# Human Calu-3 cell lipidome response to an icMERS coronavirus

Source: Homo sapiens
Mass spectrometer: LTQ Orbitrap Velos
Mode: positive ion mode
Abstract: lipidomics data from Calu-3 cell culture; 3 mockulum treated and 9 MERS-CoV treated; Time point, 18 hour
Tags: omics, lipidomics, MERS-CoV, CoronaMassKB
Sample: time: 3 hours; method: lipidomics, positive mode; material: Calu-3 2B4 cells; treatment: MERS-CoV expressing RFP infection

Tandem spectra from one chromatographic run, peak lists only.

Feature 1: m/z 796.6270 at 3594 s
strong (>30%): 655.6289 183.9843
medium (5-30%): 737.6452 736.6558

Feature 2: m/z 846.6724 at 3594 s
strong (>30%): 184.0733
medium (5-30%): 787.5518 705.5696 661.6135 146.9816
weak (<5%): 164.0079

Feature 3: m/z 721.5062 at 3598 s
strong (>30%): 183.9528
medium (5-30%): 705.5476 704.6614 371.0500 364.2812 184.9421
weak (<5%): 663.5498 599.6885 598.6394 597.5141 577.6624 372.1348 185.9980

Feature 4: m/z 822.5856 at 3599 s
strong (>30%): 681.6883
medium (5-30%): 763.6700 762.6453 184.0006

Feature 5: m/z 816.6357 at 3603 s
strong (>30%): 631.7111 184.0222
medium (5-30%): 773.5900 757.6669 186.0278 185.0346
weak (<5%): 798.9068 693.5846

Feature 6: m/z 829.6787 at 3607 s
strong (>30%): 811.7984 183.9816
medium (5-30%): 786.7027 770.6746 667.7181 644.6296 630.6501 309.3090
weak (<5%): 769.7375 688.6520 629.7116

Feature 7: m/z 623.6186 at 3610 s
strong (>30%): 565.5663 327.3367 310.3097 309.3264 299.3057 282.2793 281.2953 225.0432 221.0844
medium (5-30%): 623.6112 566.5703 511.2622 369.1209 328.3405 311.3135 300.3084 299.0628 295.1028 283.2822 281.0512 239.0948 207.0327 149.0450
weak (<5%): 346.3769 147.0653 95.0852

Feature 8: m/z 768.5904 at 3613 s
strong (>30%): 709.5142 184.0733 146.9818
medium (5-30%): 670.4730 627.5303 605.5505 585.5228 563.5402 379.3207 363.2892 341.3049 164.0083 120.9661
weak (<5%): 768.5850 391.3194 390.2759 337.2736 109.1010 97.1010 95.0852

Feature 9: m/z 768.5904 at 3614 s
strong (>30%): 709.6042 627.6064
medium (5-30%): 750.5876 725.5552 708.7216 406.3174 390.2840 379.3180
weak (<5%): 670.5272 432.3564 378.2110 183.9756

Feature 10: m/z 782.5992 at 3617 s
strong (>30%): 723.6346 620.7056 602.7107 394.3600 393.3771 392.4056 390.4029
medium (5-30%): 764.7186 763.7200 641.7289 604.7451 599.6312 391.4071 389.4133
weak (<5%): 722.8495 590.6891 264.3126

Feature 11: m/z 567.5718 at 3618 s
strong (>30%): 548.6609 328.4066 311.3672 283.3371
medium (5-30%): 549.6570 329.3890 312.3579

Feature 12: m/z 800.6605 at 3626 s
strong (>30%): 184.0191
medium (5-30%): 782.7774 757.6599 659.7159 620.7238 185.0540
weak (<5%): 741.7632 658.7448 186.0147

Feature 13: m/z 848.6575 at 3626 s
strong (>30%): 848.6589
medium (5-30%): 184.0735
weak (<5%): 124.9999

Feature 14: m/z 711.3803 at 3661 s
strong (>30%): 694.3685 693.5863 613.6251 612.6105 591.6474 590.6473 337.2971
medium (5-30%): 611.7911 587.6639 586.7097 565.6572 564.6496 442.2299 441.3209 339.9722 319.3051 308.3604 307.3438 294.3232
weak (<5%): 692.2330 666.6389 653.5484 563.6924 470.4626 443.3107 311.3018

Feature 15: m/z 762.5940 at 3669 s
strong (>30%): 184.0238
medium (5-30%): 577.6370 322.3991 184.9821
weak (<5%): 663.5465 637.6960 186.0132

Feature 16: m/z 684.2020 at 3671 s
strong (>30%): 429.0888 359.0289 355.0705 341.0180 221.0846
medium (5-30%): 475.0035 400.9850 299.0620 285.0100 281.0515 266.9991 239.0952 225.0432 223.0639 207.0326 149.0450 147.0657
weak (<5%): 418.9952 415.0369 295.1031 167.0556

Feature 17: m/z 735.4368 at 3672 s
strong (>30%): 718.4172 611.5917 593.6562 379.3791 361.3741 183.9605
medium (5-30%): 717.7322 637.7212 615.6558 594.6436 592.6658 589.5994 321.9568
weak (<5%): 716.5969 591.6071 495.4204 307.2976 184.9842

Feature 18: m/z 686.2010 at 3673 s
strong (>30%): 431.0875 430.0898 429.0887 361.0263 360.0293 359.0289 357.0680 356.0708 355.0705 343.0159 342.0186 341.0180 225.0433 221.0845 149.0450
medium (5-30%): 477.0020 402.9834 299.0622 285.0098 283.0489 281.0515 239.0953 227.0395 226.0437 223.0802 222.0851 207.0323 147.0657

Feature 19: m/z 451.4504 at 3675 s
strong (>30%): 307.3763 293.3358 285.3420 279.3281 265.3052 251.2661 237.2748 233.2487 227.2421 223.2337 213.1834 209.2208 205.2105 199.1521 195.1944 191.1690 181.1565 177.1838 167.1520 163.1186 153.1183 149.1133 139.1113 137.1437 135.1226 125.0835 123.0752 111.0647

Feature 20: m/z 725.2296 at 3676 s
strong (>30%): 681.5501 364.2938
medium (5-30%): 708.6042 707.6403 706.5990 682.5671 667.7275 666.6351 627.5732 601.6267 600.6395 365.3044 362.3718 361.3833
weak (<5%): 717.4813 443.4438 386.3967 351.4121 269.2299 266.2868

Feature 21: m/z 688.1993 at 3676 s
strong (>30%): 362.0270 361.0262 345.0142 344.0158 343.0154 342.0181 341.0174 287.0070 225.0433 223.0808 221.0846 151.0415 149.0449
medium (5-30%): 404.9799 402.9833 363.0243 360.0297 359.0327 358.0681 357.0673 301.0588 285.0097 283.0480 239.0951 227.0393 226.0433 222.0850 147.0655

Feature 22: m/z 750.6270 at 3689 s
strong (>30%): 184.0734
medium (5-30%): 626.5842 186.0777 185.0770

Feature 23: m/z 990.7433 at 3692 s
strong (>30%): 973.8514 972.9124 648.7316
medium (5-30%): 974.7969 972.1475 932.9043 930.6276 907.4755 889.5655 843.4460 840.8786 810.7087 807.7164 802.3317 800.4594 796.7299 794.6972 770.5558 746.3848 730.5527 666.7181 645.7460 630.7685 606.7485 390.0991 378.2858 311.3116 308.2006

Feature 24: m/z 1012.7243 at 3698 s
strong (>30%): 1012.7272 850.6738
medium (5-30%): 851.6776

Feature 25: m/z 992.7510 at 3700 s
strong (>30%): 975.8118 974.8844 974.2166 939.9962 933.7549 922.0404 809.8406 796.6552 621.9822
medium (5-30%): 957.6970 956.6242 932.8427 910.6399 875.0128 810.7673 770.6395 752.4244 720.7904 702.6352 668.7764 648.6956 641.7599 635.6960 629.7260 457.3395 389.0250 388.0524 358.3888

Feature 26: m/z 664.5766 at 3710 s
strong (>30%): 608.4962
medium (5-30%): 647.6486 646.6821 629.6430 607.6195 552.4110 343.3408 342.3423 341.3554

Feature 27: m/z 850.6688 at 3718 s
strong (>30%): 709.6584 183.9761
medium (5-30%): 791.6753
weak (<5%): 651.5961

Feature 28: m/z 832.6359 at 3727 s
strong (>30%): 184.0733
medium (5-30%): 481.9467 474.3708 387.2893 376.3936 359.2578 185.0770
weak (<5%): 446.3398 355.0703 133.1010 131.0856 119.0853 91.0539

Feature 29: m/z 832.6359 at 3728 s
strong (>30%): 474.4602 446.4085
medium (5-30%): 814.7680 482.0573 472.4500 387.3459 359.3273
weak (<5%): 773.6600 691.7179 633.6810 420.4044 355.1202 184.0261

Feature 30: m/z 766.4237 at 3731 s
strong (>30%): 723.5840 707.5563
medium (5-30%): 668.4604 643.6251 641.6997 625.5867 183.9658
weak (<5%): 749.6583 748.7400 642.6686 428.3665 406.3029 378.2092

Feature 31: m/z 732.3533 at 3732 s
strong (>30%): 591.6340 393.4583 183.9940
medium (5-30%): 714.7021 713.9122 394.4193 392.3650 364.2542
weak (<5%): 715.5099 365.3478 339.3391

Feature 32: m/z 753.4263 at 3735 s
strong (>30%): 710.6430 709.5767 629.6366 628.6512 393.3853 392.2666
medium (5-30%): 735.7214 655.6791 612.6290 414.3296 390.3834 365.3077 364.1658 362.3185 361.2675
weak (<5%): 734.7273 459.3417 389.3372

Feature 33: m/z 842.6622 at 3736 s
strong (>30%): 183.9926
medium (5-30%): 799.6351 783.7167 657.6351
weak (<5%): 824.9039 782.8720 680.7113

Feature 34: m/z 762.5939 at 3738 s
strong (>30%): 184.0179
medium (5-30%): 663.6014 621.7480 577.6208 184.9969
weak (<5%): 664.7408 185.9600

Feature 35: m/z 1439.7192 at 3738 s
strong (>30%): 1421.7164 1419.6451 1364.1438 857.4968 797.6458 413.1407
medium (5-30%): 1380.1125 1317.6454 1285.6594 1278.0513 1252.2277 1192.0199 1130.4501 1124.9761 1061.9032 1003.7474 899.9539 866.4021 863.1254 859.5677 839.8223 837.6631 748.0326 621.3762 599.2981

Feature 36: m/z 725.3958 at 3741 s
strong (>30%): 708.4998 351.3657
medium (5-30%): 707.8421 340.0388 333.3968

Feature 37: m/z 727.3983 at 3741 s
strong (>30%): 710.3992 709.6245 352.3385 351.3520
medium (5-30%): 684.8326 668.6656 342.0251 340.0737 334.6816
weak (<5%): 663.6423 403.2522 365.3701 341.0427 181.1887

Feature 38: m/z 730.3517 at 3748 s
strong (>30%): 339.2893
medium (5-30%): 392.2926 367.3208 294.3156 184.0734
weak (<5%): 364.2616 265.2525 135.1168 121.1009 109.1011 97.1009 95.0852

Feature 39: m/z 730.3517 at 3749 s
strong (>30%): 392.3077
medium (5-30%): 712.6298 367.3131 364.2761 339.2939

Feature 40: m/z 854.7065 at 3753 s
strong (>30%): 184.0733
medium (5-30%): 737.5421 185.0771
weak (<5%): 795.6069 671.6096 164.0083 146.9812 120.9664

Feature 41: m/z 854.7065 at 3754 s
strong (>30%): 836.8154 811.6661 796.7455 795.7336 655.7307
medium (5-30%): 837.7690 794.7930 753.6800 713.7181 671.6691 492.4229 184.0253
weak (<5%): 835.9758 815.7878 769.7322 767.1374 731.8038 692.8824 674.7911 669.8182

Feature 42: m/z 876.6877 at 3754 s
strong (>30%): 876.6896 184.0734

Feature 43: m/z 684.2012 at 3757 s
strong (>30%): 429.0881 359.0284 355.0700 341.0174 221.0843
medium (5-30%): 475.0023 400.9842 397.3665 299.0621 285.0098 281.0509 266.9995 239.0950 225.0428 223.0636 207.0319 149.0448 147.0656
weak (<5%): 418.9939 415.0385

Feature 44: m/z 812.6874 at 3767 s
strong (>30%): 649.7762 632.7726 631.8322
medium (5-30%): 650.7540 648.8087 633.7783 630.8427 619.7853
weak (<5%): 753.7214 752.7181 634.7798

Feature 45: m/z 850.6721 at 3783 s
strong (>30%): 850.6739 184.0735

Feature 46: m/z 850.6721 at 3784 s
strong (>30%): 791.7188 709.7277 183.9946
medium (5-30%): 790.6888
weak (<5%): 667.6675 651.6692

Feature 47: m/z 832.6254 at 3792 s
strong (>30%): 448.4252
medium (5-30%): 814.8098 789.7431 385.3378 184.0510
weak (<5%): 691.8011 355.0717 185.0431

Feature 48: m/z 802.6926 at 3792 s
strong (>30%): 184.0734
medium (5-30%): 185.0769 167.9798 124.9998
weak (<5%): 759.5273

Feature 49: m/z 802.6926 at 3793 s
strong (>30%): 184.0521
medium (5-30%): 784.9304 185.0216
weak (<5%): 783.8177 759.7640 661.7648

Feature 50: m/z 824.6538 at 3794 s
strong (>30%): 765.6692 683.6541 183.9567
medium (5-30%): 764.7049 662.6833 644.8500
weak (<5%): 701.6395 641.7488

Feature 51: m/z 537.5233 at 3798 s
strong (>30%): 297.2751 281.1953 263.2000 225.1696
medium (5-30%): 520.3217 519.4916 257.2014 239.1859 183.1978 169.0714 155.0434 141.0107 137.0149 127.0194 122.9646 113.0348 99.0393
weak (<5%): 504.1834 299.2585 282.1761 179.1604 165.0341 151.0385
